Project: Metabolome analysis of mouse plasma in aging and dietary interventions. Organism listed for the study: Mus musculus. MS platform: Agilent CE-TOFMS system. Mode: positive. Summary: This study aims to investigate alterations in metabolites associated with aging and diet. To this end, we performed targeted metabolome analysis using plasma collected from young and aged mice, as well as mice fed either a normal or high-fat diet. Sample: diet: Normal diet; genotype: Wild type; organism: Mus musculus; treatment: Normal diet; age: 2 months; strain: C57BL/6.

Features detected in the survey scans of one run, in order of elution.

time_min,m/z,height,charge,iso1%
43.22,66.253,7.7e3,-,-
43.22,151.095,3.9e3,-,-
43.23,66.964,3.1e3,-,-
43.25,162.995,4.4e3,-,-
43.25,97.171,3.9e3,-,-
43.28,425.213,6.7e3,-,-
43.29,67.021,3.2e3,-,-
43.32,65.991,9.6e3,-,-
43.32,87.080,2.6e3,-,-
43.33,66.917,3.4e3,-,-
43.34,55.037,1.1e4,-,-
43.34,153.030,6.7e3,-,-
43.36,66.936,3.1e3,-,-
43.38,67.342,2.6e3,-,-
43.39,164.984,2.6e3,-,-
43.41,68.018,4.4e3,-,-
43.42,66.343,6.3e3,-,-
43.43,66.832,3.6e3,-,-
43.44,83.150,2.7e3,-,-
43.46,66.333,6.5e3,-,-
43.53,116.986,4.9e3,-,-
43.53,165.063,4.9e3,-,-
43.53,117.007,2.7e3,-,-
43.55,107.072,3.6e3,-,-
43.56,97.173,3.8e3,-,-
43.57,65.799,1.3e4,-,-
43.61,66.160,1.3e4,-,-
43.63,425.219,6.4e3,-,-
43.63,134.997,5.1e3,-,-
43.63,66.615,4.5e3,-,-
43.63,297.239,2.9e3,1,24
43.65,193.036,3.1e3,-,-
43.65,263.004,2.6e3,-,-
43.66,68.072,2.8e3,-,-
43.67,87.080,2.7e3,-,-
43.69,215.019,5.8e3,-,-
43.69,116.996,5.0e3,-,-
43.69,162.996,3.9e3,-,-
43.69,175.024,3.4e3,-,-
43.69,83.149,2.7e3,-,-
